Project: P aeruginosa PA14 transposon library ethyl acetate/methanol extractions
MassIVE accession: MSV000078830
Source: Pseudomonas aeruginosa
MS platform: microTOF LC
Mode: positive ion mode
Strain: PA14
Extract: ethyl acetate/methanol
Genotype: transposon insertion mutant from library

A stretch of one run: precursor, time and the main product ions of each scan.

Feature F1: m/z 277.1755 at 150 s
mzs = [70.0655, 86.0961, 139.0859, 167.0830, 183.1491, 184.1081, 195.0746, 211.1461, 212.1029, 239.1422]
intensities = [842, 339, 233, 1000, 569, 681, 325, 267, 544, 403]

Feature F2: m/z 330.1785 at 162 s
mzs = [72.0824, 120.0825, 141.1059, 152.0796, 169.0978, 183.1154, 217.1329, 245.1254, 270.1587, 298.1598]
intensities = [232, 576, 434, 254, 1000, 225, 868, 334, 730, 688]

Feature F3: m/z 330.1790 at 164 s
mzs = [70.0657, 120.0826, 141.1043, 169.0982, 199.1212, 217.1326, 245.1242, 270.1578, 298.1596, 299.1545]
intensities = [460, 660, 649, 791, 354, 660, 478, 478, 1000, 302]

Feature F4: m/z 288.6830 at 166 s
mzs = [84.0602, 110.0731, 111.9677, 116.0732, 178.1362, 179.1363, 211.0691, 223.1587, 251.1521, 270.1838]
intensities = [99, 1000, 110, 264, 366, 154, 107, 463, 433, 245]

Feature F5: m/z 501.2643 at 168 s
mzs = [120.0788, 136.0773, 155.0810, 183.1486, 217.1330, 229.1055, 230.1139, 233.1237, 261.1228, 337.2257]
intensities = [139, 175, 177, 342, 356, 258, 1000, 311, 304, 201]

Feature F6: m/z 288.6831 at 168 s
mzs = [70.0667, 110.0735, 116.0749, 136.0433, 138.0654, 153.0245, 178.1361, 206.1267, 223.1583, 251.1463]
intensities = [278, 1000, 156, 95, 95, 106, 571, 209, 757, 214]

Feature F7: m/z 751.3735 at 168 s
mzs = [166.0819, 169.1325, 197.1283, 233.1322, 261.1241, 263.1413, 264.1451, 326.1753, 374.1682, 489.2368]
intensities = [252, 356, 368, 366, 321, 1000, 233, 587, 342, 748]

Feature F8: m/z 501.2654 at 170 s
mzs = [136.0769, 155.0803, 183.1525, 213.0871, 229.0959, 230.1162, 233.1276, 252.1352, 302.1575, 337.2229]
intensities = [176, 340, 248, 439, 243, 1000, 243, 211, 170, 333]

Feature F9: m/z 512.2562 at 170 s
mzs = [136.0755, 183.1507, 213.0804, 217.1352, 230.1207, 252.1020, 261.1233, 359.2013, 373.2203, 502.2568]
intensities = [1000, 269, 182, 448, 207, 235, 327, 194, 238, 355]

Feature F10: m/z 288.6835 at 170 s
mzs = [70.0687, 95.0632, 107.0656, 110.0733, 116.0724, 178.1369, 179.1418, 223.1576, 224.1598, 251.1524]
intensities = [173, 155, 78, 1000, 384, 517, 118, 681, 88, 149]

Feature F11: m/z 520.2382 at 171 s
mzs = [391.6880, 392.1810, 394.1935, 394.7037, 422.2052, 430.1882, 463.2130, 475.7281, 476.2300, 511.7115]
intensities = [707, 413, 542, 450, 369, 413, 512, 1000, 748, 379]

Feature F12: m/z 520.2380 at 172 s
mzs = [217.1304, 271.1273, 359.6642, 381.1737, 391.6816, 394.1957, 394.7020, 422.2003, 475.7246, 476.2230]
intensities = [243, 267, 186, 243, 372, 283, 243, 237, 1000, 434]

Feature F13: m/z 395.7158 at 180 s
mzs = [70.0665, 120.0814, 136.0745, 155.0817, 183.1510, 217.1342, 233.1312, 245.1293, 261.1221, 262.1327]
intensities = [235, 421, 1000, 616, 235, 905, 418, 537, 723, 198]

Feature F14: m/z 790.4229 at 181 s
mzs = [155.0816, 229.1574, 233.1291, 261.1240, 286.1765, 383.2296, 384.2325, 408.1905, 530.2903, 790.4146]
intensities = [165, 490, 205, 214, 229, 1000, 258, 76, 100, 261]

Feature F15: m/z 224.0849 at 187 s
mzs = [152.0540, 153.0520, 170.0610, 179.0606, 180.0635, 181.0786, 197.0747, 207.0569, 208.0611, 224.0823]
intensities = [67, 45, 48, 1000, 185, 81, 88, 355, 49, 124]

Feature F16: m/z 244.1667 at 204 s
mzs = [159.0684, 168.0580, 172.0724, 173.0838, 184.0871, 197.0848, 210.0885, 218.1090, 242.1555, 244.1691]
intensities = [1000, 56, 265, 118, 138, 59, 79, 59, 117, 910]

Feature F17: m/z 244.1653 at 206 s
mzs = [158.0640, 159.0679, 160.0760, 162.0523, 172.0759, 175.0608, 176.0672, 183.0621, 184.0751, 242.1558]
intensities = [245, 1000, 258, 160, 459, 440, 144, 168, 152, 209]

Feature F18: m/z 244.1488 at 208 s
mzs = [158.0592, 159.0677, 160.0724, 162.0558, 172.0769, 175.0635, 184.0792, 197.0873, 212.1135, 216.1051]
intensities = [696, 1000, 743, 879, 692, 388, 322, 264, 205, 297]

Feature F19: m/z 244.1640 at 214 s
mzs = [130.0663, 158.0591, 159.0706, 168.0848, 172.0750, 184.0774, 185.0829, 186.0610, 188.0701, 242.1523]
intensities = [142, 108, 1000, 92, 202, 330, 94, 205, 88, 94]

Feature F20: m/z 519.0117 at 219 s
mzs = [162.0587, 165.1048, 186.0845, 198.0904, 258.1512, 260.1646, 261.1728, 297.1100, 298.1326, 327.9190]
intensities = [112, 73, 88, 90, 225, 1000, 330, 90, 78, 78]

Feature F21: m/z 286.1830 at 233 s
mzs = [158.0590, 159.0680, 175.0642, 184.0756, 185.0867, 198.0950, 212.1077, 226.1230, 270.1821, 284.1686]
intensities = [252, 1000, 530, 860, 292, 700, 326, 265, 347, 262]

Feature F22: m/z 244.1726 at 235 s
mzs = [130.0663, 159.0691, 160.0728, 168.0818, 172.0752, 175.0652, 184.0773, 185.0808, 242.1568, 244.1708]
intensities = [43, 720, 53, 81, 193, 79, 230, 118, 164, 1000]

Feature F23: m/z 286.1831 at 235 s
mzs = [158.0586, 159.0659, 162.0543, 172.0796, 175.0689, 184.0773, 186.0873, 198.0892, 240.1423, 286.1808]
intensities = [152, 576, 137, 183, 125, 272, 110, 289, 115, 1000]

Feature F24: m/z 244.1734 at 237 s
mzs = [130.0714, 159.0695, 160.0738, 172.0767, 173.0817, 184.0772, 185.0820, 186.0867, 242.1559, 244.1706]
intensities = [25, 676, 96, 210, 34, 111, 71, 27, 106, 1000]

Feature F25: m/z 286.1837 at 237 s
mzs = [159.0704, 162.0557, 172.0750, 174.0549, 175.0639, 176.0727, 184.0745, 186.0865, 198.0922, 286.1840]
intensities = [302, 125, 233, 119, 152, 130, 454, 139, 296, 1000]

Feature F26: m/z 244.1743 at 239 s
mzs = [130.0668, 158.0601, 159.0693, 160.0719, 172.0760, 173.0792, 175.0653, 186.0882, 242.1591, 244.1709]
intensities = [16, 15, 590, 85, 201, 54, 26, 23, 36, 1000]

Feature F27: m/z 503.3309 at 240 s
mzs = [132.0803, 148.0431, 159.0645, 233.1193, 242.1542, 244.1694, 245.1745, 246.1670, 260.1671, 261.1705]
intensities = [45, 45, 46, 50, 50, 1000, 192, 80, 624, 65]

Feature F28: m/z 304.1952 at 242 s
mzs = [158.0641, 159.0705, 160.0769, 175.0644, 184.0772, 186.0574, 214.0881, 286.1811, 287.1877, 302.1760]
intensities = [105, 276, 152, 110, 139, 120, 115, 1000, 117, 159]

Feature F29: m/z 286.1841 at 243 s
mzs = [158.0652, 159.0698, 162.0534, 172.0750, 175.0647, 183.0684, 184.0738, 185.0849, 198.0900, 200.0979]
intensities = [238, 1000, 386, 411, 411, 240, 454, 349, 409, 214]

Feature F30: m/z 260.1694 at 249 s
mzs = [130.0662, 146.0615, 147.0685, 159.0704, 162.0555, 175.0644, 176.0677, 188.0715, 189.0760, 260.1666]
intensities = [17, 50, 84, 30, 17, 416, 50, 79, 19, 1000]
